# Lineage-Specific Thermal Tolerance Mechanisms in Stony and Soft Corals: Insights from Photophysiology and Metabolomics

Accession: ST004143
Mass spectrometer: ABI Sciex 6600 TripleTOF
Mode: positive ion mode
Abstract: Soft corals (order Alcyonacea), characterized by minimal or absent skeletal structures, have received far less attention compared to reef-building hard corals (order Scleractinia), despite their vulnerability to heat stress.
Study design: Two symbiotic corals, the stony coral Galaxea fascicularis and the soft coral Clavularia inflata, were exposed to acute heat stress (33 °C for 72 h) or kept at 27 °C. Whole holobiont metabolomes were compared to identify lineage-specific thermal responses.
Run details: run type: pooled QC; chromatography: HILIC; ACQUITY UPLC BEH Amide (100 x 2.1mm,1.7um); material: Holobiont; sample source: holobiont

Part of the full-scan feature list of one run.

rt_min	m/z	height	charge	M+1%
1.93	405.213	1.0e6	-	-
1.93	590.551	1.0e6	-	-
1.94	785.586	1.4e7	-	-
1.94	175.050	6.0e6	-	-
1.94	339.253	5.5e6	-	-
1.94	222.057	3.6e6	-	-
1.94	84.286	3.5e6	-	-
1.94	321.242	3.4e6	-	-
1.94	578.453	1.7e6	-	-
1.94	704.225	1.7e6	-	-
1.94	680.228	1.6e6	-	-
1.94	185.082	1.6e6	-	-
1.94	966.665	1.4e6	-	-
1.94	650.439	1.2e6	-	-
1.94	479.299	1.1e6	-	-
1.94	662.217	1.1e6	-	-
1.94	809.626	1.1e6	-	-
1.95	389.353	2.3e6	-	-
1.95	102.092	2.0e6	-	-
1.95	532.301	1.5e6	-	-
1.95	257.128	1.4e6	-	-
1.95	152.082	1.4e6	-	-
1.95	985.684	1.2e6	-	-
1.95	355.164	1.2e6	-	-
1.95	177.088	1.2e6	-	-
1.96	795.501	5.4e6	1	39
1.96	993.693	4.7e6	-	-
1.96	752.603	4.2e6	1	50
1.96	741.562	4.0e6	-	-
1.96	184.108	3.2e6	-	-
1.96	630.181	3.1e6	-	-
1.96	86.097	2.4e6	-	-
1.96	614.403	2.1e6	-	-
1.96	292.129	1.8e6	-	-
1.96	229.121	1.7e6	-	-
1.96	811.642	1.5e6	-	-
1.96	953.624	1.5e6	-	-
1.96	253.145	1.5e6	-	-
1.96	771.568	1.2e6	-	-
1.97	609.250	1.1e7	1	25
1.97	958.659	4.2e6	-	-
1.97	512.267	4.2e6	-	-
1.97	775.600	4.2e6	-	-
1.97	773.582	4.1e6	-	-
1.97	84.081	3.7e6	-	-
1.97	806.321	3.5e6	-	-
1.97	85.089	3.2e6	-	-
1.97	433.108	3.1e6	-	-
1.97	160.097	2.4e6	-	-
1.97	979.638	1.9e6	-	-
1.97	875.684	1.9e6	-	-
1.97	453.127	1.7e6	-	-
1.97	84.397	1.7e6	-	-
1.97	178.109	1.4e6	-	-
1.97	184.079	1.3e6	-	-
1.97	596.414	1.2e6	-	-
1.99	177.066	6.0e6	-	-
1.99	965.662	2.4e6	-	-
1.99	981.656	2.3e6	-	-
1.99	421.353	1.8e6	-	-
1.99	877.697	1.7e6	-	-
1.99	661.468	1.5e6	-	-
1.99	794.563	1.1e6	-	-
2.00	256.132	1.3e7	-	-
2.00	221.065	4.4e6	-	-
2.00	906.410	3.1e6	-	-
2.00	443.166	2.8e6	-	-
2.00	127.058	2.2e6	-	-
2.00	781.485	2.1e6	-	-
2.00	324.145	1.9e6	-	-
2.00	547.235	1.9e6	-	-
2.00	389.156	1.8e6	-	-
2.00	784.296	1.6e6	-	-
2.00	191.154	1.5e6	-	-
2.00	571.201	1.4e6	-	-
2.00	333.158	1.1e6	-	-
2.00	140.082	1.1e6	-	-
2.00	791.317	1.0e6	-	-
2.01	168.065	1.3e7	-	-
2.01	562.431	9.8e6	1	33
2.01	955.640	8.0e6	1	50
2.01	957.656	7.8e6	-	-
2.01	184.046	2.3e6	-	-
2.01	162.077	2.3e6	-	-
2.01	728.565	2.0e6	-	-
2.01	673.265	1.9e6	-	-
2.01	709.339	1.8e6	-	-
2.01	119.120	1.4e6	-	-
2.01	724.572	1.3e6	-	-
2.02	710.557	1.2e7	1	54
2.02	767.469	1.1e7	1	46
2.02	98.060	4.9e6	-	-
2.02	357.130	4.3e6	-	-
2.02	983.672	3.4e6	1	52
2.02	659.249	3.2e6	1	52
2.02	994.697	2.9e6	-	-
2.02	530.493	2.4e6	-	-
2.02	959.661	1.9e6	-	-
2.02	196.169	1.9e6	-	-
2.02	645.233	1.6e6	-	-
2.02	403.160	1.4e6	-	-
2.02	564.159	1.3e6	-	-
2.03	762.591	1.2e7	-	-
2.03	398.326	8.7e6	1	25
2.03	746.567	6.5e6	1	48
2.03	277.227	3.6e6	-	-
2.03	494.347	3.3e6	-	-
2.03	745.487	2.1e6	-	-
2.03	127.039	1.7e6	-	-
2.03	97.028	1.6e6	-	-
2.03	744.552	1.6e6	-	-
2.04	96.044	1.1e7	-	-
2.04	757.556	8.8e6	-	-
2.04	842.589	7.2e6	1	57
2.04	586.371	6.7e6	1	34
2.04	291.272	5.8e6	-	-
2.04	80.050	2.8e6	-	-
2.04	109.028	1.9e6	-	-
2.04	174.077	1.6e6	-	-
2.04	84.621	1.6e6	-	-
2.04	529.219	1.5e6	-	-
2.04	681.289	1.4e6	-	-
2.04	293.113	1.2e6	-	-
2.04	86.060	1.2e6	-	-
2.04	538.431	1.1e6	-	-
2.04	88.112	1.1e6	-	-
2.04	361.150	1.1e6	-	-
2.05	99.055	1.3e7	-	-
2.05	658.246	9.1e6	-	-
2.05	472.193	4.2e6	-	-
2.05	534.488	2.8e6	-	-
2.05	452.214	1.7e6	-	-
2.05	520.333	1.6e6	-	-
2.05	753.562	1.3e6	-	-
2.05	995.696	1.2e6	-	-
2.05	119.060	1.2e6	-	-
2.05	215.104	1.0e6	-	-
2.06	556.382	9.9e6	1	34
2.06	732.552	8.5e6	1	50
2.06	696.541	7.5e6	1	45
2.06	832.593	5.3e6	1	58
2.06	534.400	4.8e6	1	41
2.06	344.145	2.6e6	-	-
2.06	814.626	2.6e6	-	-
2.06	507.355	1.9e6	-	-
2.06	438.368	1.7e6	-	-
2.06	718.242	9.7e5	-	-
2.07	651.251	4.6e6	1	35
2.07	734.565	4.3e6	-	-
2.07	379.148	2.1e6	-	-
2.07	444.198	1.9e6	-	-
2.07	431.166	1.6e6	-	-
2.07	518.493	1.3e6	-	-
2.07	351.216	1.2e6	-	-
2.07	750.586	1.2e6	-	-
2.08	542.367	4.3e6	1	40
2.08	974.582	3.5e6	1	63
2.08	130.159	2.4e6	-	-
2.08	760.647	2.0e6	-	-
2.08	520.384	2.0e6	-	-
2.08	411.358	1.9e6	-	-
2.08	125.107	1.2e6	-	-
2.10	124.087	1.3e7	-	-
2.10	760.641	2.3e6	-	-
2.10	720.553	1.5e6	-	-
2.10	87.092	1.1e6	-	-
2.10	609.451	1.1e6	-	-
2.10	112.051	1.0e6	-	-
2.10	358.368	1.0e6	-	-
2.11	706.536	2.0e6	-	-
2.11	973.571	1.7e6	-	-
2.11	860.600	1.5e6	-	-
2.11	819.291	1.3e6	-	-
2.11	272.113	1.0e6	-	-
2.12	946.551	2.5e6	1	50
2.12	289.139	1.9e6	-	-
2.12	81.045	1.8e6	-	-
2.12	487.192	1.8e6	-	-
2.12	154.061	1.7e6	-	-
2.12	950.580	1.5e6	-	-
2.13	448.342	2.7e6	-	-
2.13	345.206	2.4e6	-	-
2.13	176.058	2.3e6	-	-
2.13	757.619	2.0e6	-	-
2.13	512.188	1.7e6	-	-
2.13	135.092	1.6e6	-	-
2.13	166.097	1.5e6	-	-
2.13	815.319	1.2e6	-	-
2.13	242.248	1.1e6	-	-
2.13	127.073	1.1e6	-	-
2.13	459.160	1.1e6	-	-
2.13	473.196	1.1e6	-	-
2.13	925.576	1.0e6	-	-
2.14	856.607	4.0e6	1	75
2.14	814.589	3.2e6	1	52
2.14	600.240	3.0e6	-	-
2.14	858.623	2.8e6	-	-
2.14	827.597	2.4e6	-	-
2.14	780.614	2.0e6	-	-
2.14	450.187	1.3e6	-	-
